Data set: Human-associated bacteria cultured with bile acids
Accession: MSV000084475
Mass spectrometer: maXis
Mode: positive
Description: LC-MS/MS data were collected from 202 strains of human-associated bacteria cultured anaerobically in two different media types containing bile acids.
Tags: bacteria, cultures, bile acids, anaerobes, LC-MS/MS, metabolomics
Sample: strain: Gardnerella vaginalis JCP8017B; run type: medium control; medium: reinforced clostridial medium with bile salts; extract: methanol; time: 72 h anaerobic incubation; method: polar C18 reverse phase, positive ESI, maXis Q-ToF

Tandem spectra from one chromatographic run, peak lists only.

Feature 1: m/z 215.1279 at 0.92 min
83.0407[21];
84.0250[19];
84.0608[100];
84.9390[27];
86.0802[67];
110.0534[52];
112.0710[29];
115.0671[33];
116.0521[20];
125.0562[30];
126.0576[41];
127.0708[43];
129.0853[34];
136.0565[27];
158.0802[61];
175.1060[57];
185.0961[25];
215.1263[60]

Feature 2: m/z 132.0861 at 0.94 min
78.9771[14];
80.0202[7];
80.9714[10];
84.0246[6];
84.0585[6];
84.9908[8];
86.0774[100];
90.9272[6];
95.0309[4];
103.0396[8];
104.0293[9];
106.0460[7];
107.0457[7];
117.0388[13];
130.0474[17]

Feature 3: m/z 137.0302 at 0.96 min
80.0055[3];
81.0274[5];
82.0201[22];
83.0039[5];
91.0356[49];
92.0060[15];
94.0219[20];
94.0479[3];
95.0299[3];
96.9445[3];
103.0357[4];
107.0287[5];
110.0178[82];
117.0433[3];
119.0177[64];
120.0001[4];
120.0227[4];
137.0303[100]

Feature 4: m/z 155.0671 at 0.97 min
80.0299[6];
81.0239[1];
82.0456[54];
83.0514[7];
85.0208[14];
86.0248[1];
96.0266[2];
98.0416[7];
99.0741[19];
110.0459[3];
111.0749[1];
114.0259[3];
125.0536[1];
127.0701[40];
128.0742[4];
136.0247[2];
153.0540[2];
155.0672[100]

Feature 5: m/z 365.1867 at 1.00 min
84.0614[14];
86.0773[42];
110.0539[100];
136.0595[16];
156.0614[15];
164.0934[38];
165.0994[15];
166.0473[57];
178.1218[20];
196.1208[24];
212.1158[35];
230.1280[81];
234.1148[20];
235.1112[30];
251.1391[24];
281.1406[84];
311.1528[20];
329.1634[27]

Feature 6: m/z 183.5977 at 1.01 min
81.0249[1];
82.0314[1];
83.0407[11];
86.0766[15];
91.0349[3];
93.0261[9];
95.0318[1];
97.9497[2];
110.0541[100];
111.0570[5];
116.0538[4];
119.0327[5];
123.0310[1];
136.0594[3];
138.0504[2];
156.0617[6];
162.0889[1];
166.0477[2]

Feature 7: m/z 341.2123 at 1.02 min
84.0246[23];
84.0603[71];
86.0405[25];
86.0769[39];
110.0552[73];
116.0518[26];
126.0423[19];
129.0855[100];
130.0705[23];
136.0590[27];
147.0991[44];
166.0505[19];
169.1198[34];
181.0936[25];
226.1467[40];
227.1046[52];
244.1559[91];
273.1383[22]

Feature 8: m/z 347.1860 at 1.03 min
84.0247[13];
84.0603[12];
86.0767[100];
129.0864[18];
130.0345[19];
136.0506[11];
148.0445[15];
152.0406[12];
154.0357[16];
164.0940[13];
171.0634[13];
171.1354[11];
183.1010[21];
187.1319[14];
199.0603[12];
200.0427[26];
216.0871[24];
217.0704[50]

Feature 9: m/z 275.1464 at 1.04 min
84.0251[9];
84.0613[13];
86.0778[13];
91.0356[17];
110.0540[7];
119.0326[25];
129.0868[42];
130.0338[6];
130.0899[6];
136.0601[100];
137.0651[5];
147.0286[7];
159.0627[4];
173.1151[13];
187.0946[75];
188.0993[7];
200.1274[8];
258.1449[10]

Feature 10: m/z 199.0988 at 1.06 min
81.0268[2];
83.0416[5];
84.0255[3];
84.0618[6];
86.0773[15];
97.0574[2];
110.0535[100];
111.0385[3];
111.0569[5];
112.0697[4];
120.0627[6];
138.0485[3];
153.0873[28];
156.0600[3];
166.0449[5];
178.1227[3];
181.0869[7];
199.0961[4]

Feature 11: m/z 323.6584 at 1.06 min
84.0254[17];
84.0614[34];
102.0370[13];
104.0354[46];
127.0692[19];
129.0868[46];
130.0716[10];
147.0978[32];
155.0678[30];
169.0814[11];
174.1184[10];
175.0765[19];
175.1056[14];
203.0735[16];
226.1434[14];
244.1554[100];
305.1506[10];
315.1969[31]

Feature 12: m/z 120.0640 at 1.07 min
77.0183[34];
78.0206[5];
91.0355[42];
92.0370[3];
93.0509[4];
95.0301[12];
96.0331[1];
96.9784[2];
102.0294[4];
102.8842[1];
103.0363[100];
104.0392[16];
105.0263[3];
108.0067[2];
117.0387[1];
118.0474[10];
118.0692[3];
120.0646[16]

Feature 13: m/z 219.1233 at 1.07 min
84.0631[11];
85.9857[5];
86.0774[100];
87.0818[10];
95.0403[5];
100.0083[5];
104.0346[6];
110.0537[15];
115.0713[6];
116.0569[9];
118.0615[8];
120.0629[15];
129.0864[7];
132.0858[18];
138.9954[5];
157.0630[5];
173.1145[23];
217.1412[5]

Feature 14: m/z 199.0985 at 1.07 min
84.0617[14];
86.0770[18];
93.0262[5];
110.0539[100];
111.0577[6];
120.0645[7];
125.0568[9];
128.9337[4];
129.0856[7];
138.0498[7];
143.1041[7];
153.0885[29];
154.0904[5];
156.0613[4];
166.0470[6];
178.1246[7];
181.0856[10];
199.0978[6]

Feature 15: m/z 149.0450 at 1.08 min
77.0184[50];
77.0608[3];
79.0335[32];
82.9995[4];
84.0251[5];
84.0627[3];
90.9649[4];
91.0358[19];
92.0366[6];
93.0505[6];
95.0315[18];
102.0266[6];
103.0360[100];
104.0391[7];
105.0286[4];
107.0558[6];
122.0055[3];
124.0748[3]

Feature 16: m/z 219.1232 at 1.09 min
84.0604[21];
85.9714[5];
86.0771[100];
94.0319[8];
95.0403[8];
97.0561[7];
98.0774[6];
103.0358[7];
110.0529[17];
116.0561[7];
120.0649[9];
128.0897[20];
129.0883[15];
132.0848[37];
158.0466[9];
173.1160[19];
174.1208[6];
201.0049[6]

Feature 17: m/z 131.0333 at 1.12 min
77.0185[42];
78.0230[3];
78.9773[1];
84.0228[2];
84.0617[5];
85.9848[2];
86.0761[4];
88.9726[2];
95.0312[13];
102.0267[6];
103.0362[100];
104.0384[10];
104.8891[1];
105.0280[15];
106.0269[2];
115.9485[2];
117.0428[2]

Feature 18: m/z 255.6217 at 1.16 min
84.0605[36];
86.0780[23];
110.0539[65];
112.0748[15];
116.0516[20];
120.0643[28];
125.0496[23];
127.0701[16];
129.0846[15];
130.0345[16];
136.0605[15];
166.0468[15];
167.1048[14];
178.0865[15];
194.1132[15];
195.1002[100];
197.1148[22];
211.1094[15]

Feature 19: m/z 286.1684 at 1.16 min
82.0456[16];
84.0610[32];
86.0388[20];
86.0773[100];
110.0538[62];
112.0576[13];
116.0539[96];
117.0581[17];
130.0370[14];
143.1040[26];
144.1102[11];
158.0793[10];
175.1034[14];
181.0849[18];
185.1522[21];
187.0957[31];
215.1274[36];
249.1370[11]

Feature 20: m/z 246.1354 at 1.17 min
84.0624[24];
85.0194[21];
86.0775[49];
87.0370[32];
98.0049[41];
110.0054[93];
110.0545[21];
113.0897[61];
114.0938[9];
120.0643[11];
124.0234[11];
137.0428[9];
141.0871[100];
166.0727[79];
181.0847[25];
187.0942[21];
212.0784[14];
212.1097[9]

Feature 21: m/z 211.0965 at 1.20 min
83.0416[6];
84.0616[23];
86.0401[34];
86.0770[7];
91.0345[4];
98.0412[37];
103.0354[8];
110.0549[21];
114.0381[42];
120.0645[15];
122.0642[5];
129.0866[7];
137.1000[4];
151.0274[4];
156.0620[5];
167.0759[4];
183.1391[4];
211.0972[100]

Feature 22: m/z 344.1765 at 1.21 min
84.0250[27];
84.0608[23];
86.0795[18];
102.0368[30];
110.0540[29];
111.0602[7];
116.0535[100];
120.0672[8];
129.0850[12];
130.0348[10];
130.0725[12];
171.1009[6];
173.1163[7];
181.0852[16];
201.1113[66];
226.1486[7];
227.0935[34];
229.1117[13]

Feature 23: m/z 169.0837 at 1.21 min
78.0219[5];
79.0345[3];
80.0380[5];
84.9396[11];
91.0348[3];
92.0393[12];
93.0520[5];
94.0544[4];
96.0627[4];
98.0417[9];
103.0362[14];
104.0401[58];
108.0346[4];
119.0526[4];
120.0643[27];
121.0678[100];
122.0713[8];
169.0843[12]

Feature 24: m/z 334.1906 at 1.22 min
84.0250[11];
84.0615[21];
84.9402[9];
86.0770[84];
101.0553[20];
102.0381[9];
120.0642[22];
142.1087[17];
143.1016[17];
148.0474[12];
157.1179[15];
166.0723[13];
187.1314[100];
188.1357[16];
203.0904[16];
215.1290[19];
258.1479[9];
286.1450[13]

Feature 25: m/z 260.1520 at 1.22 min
75.0343[9];
84.0249[36];
84.0604[30];
86.0773[100];
102.0365[8];
110.0536[19];
111.0576[4];
115.0689[4];
120.0634[6];
129.0485[9];
129.0865[5];
132.0866[12];
136.0611[4];
143.1035[55];
156.0608[5];
197.1164[16];
243.1255[4];
244.1551[9]

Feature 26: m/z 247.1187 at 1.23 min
84.0612[28];
85.0201[16];
86.0771[39];
88.0196[24];
98.0053[17];
110.0066[60];
110.0547[14];
113.0906[32];
124.0233[18];
129.0872[14];
141.0876[100];
142.0916[15];
155.1039[12];
156.0867[14];
166.0715[31];
181.0854[19];
187.0936[13];
201.1103[20]

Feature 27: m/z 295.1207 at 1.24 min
84.0263[4];
84.0614[9];
84.9410[8];
91.0347[5];
93.0506[4];
102.0366[5];
103.0364[13];
110.0527[4];
120.0644[100];
121.0671[14];
127.0685[4];
129.0858[10];
143.1033[5];
146.0116[4];
175.1065[4];
230.1279[4];
234.1009[7];
244.0541[4]

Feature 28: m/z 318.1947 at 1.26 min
84.0252[8];
84.0639[7];
86.0777[100];
102.0366[5];
110.0558[7];
120.0481[8];
129.0859[6];
130.0351[6];
136.0599[5];
143.1028[18];
159.0621[4];
173.1152[31];
185.1520[17];
201.1102[6];
205.0851[6];
213.1435[4];
215.1298[10];
219.1215[6]

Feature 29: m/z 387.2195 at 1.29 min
84.0243[22];
84.0622[11];
86.0772[26];
101.0534[13];
102.0376[12];
110.0559[8];
116.0536[9];
129.0861[16];
130.0344[10];
148.0461[10];
171.0616[8];
173.1143[49];
174.1193[7];
175.1006[8];
187.0954[100];
188.0991[8];
197.1185[8];
215.1283[13]

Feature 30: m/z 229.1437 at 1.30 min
84.0242[77];
84.0602[97];
84.9420[15];
85.0079[13];
86.0781[23];
97.0549[15];
98.0385[12];
110.0536[52];
112.9890[12];
120.0636[18];
138.0633[14];
141.9476[15];
163.9279[13];
166.0599[13];
169.0850[20];
170.0461[21];
182.0158[100];
229.1436[18]
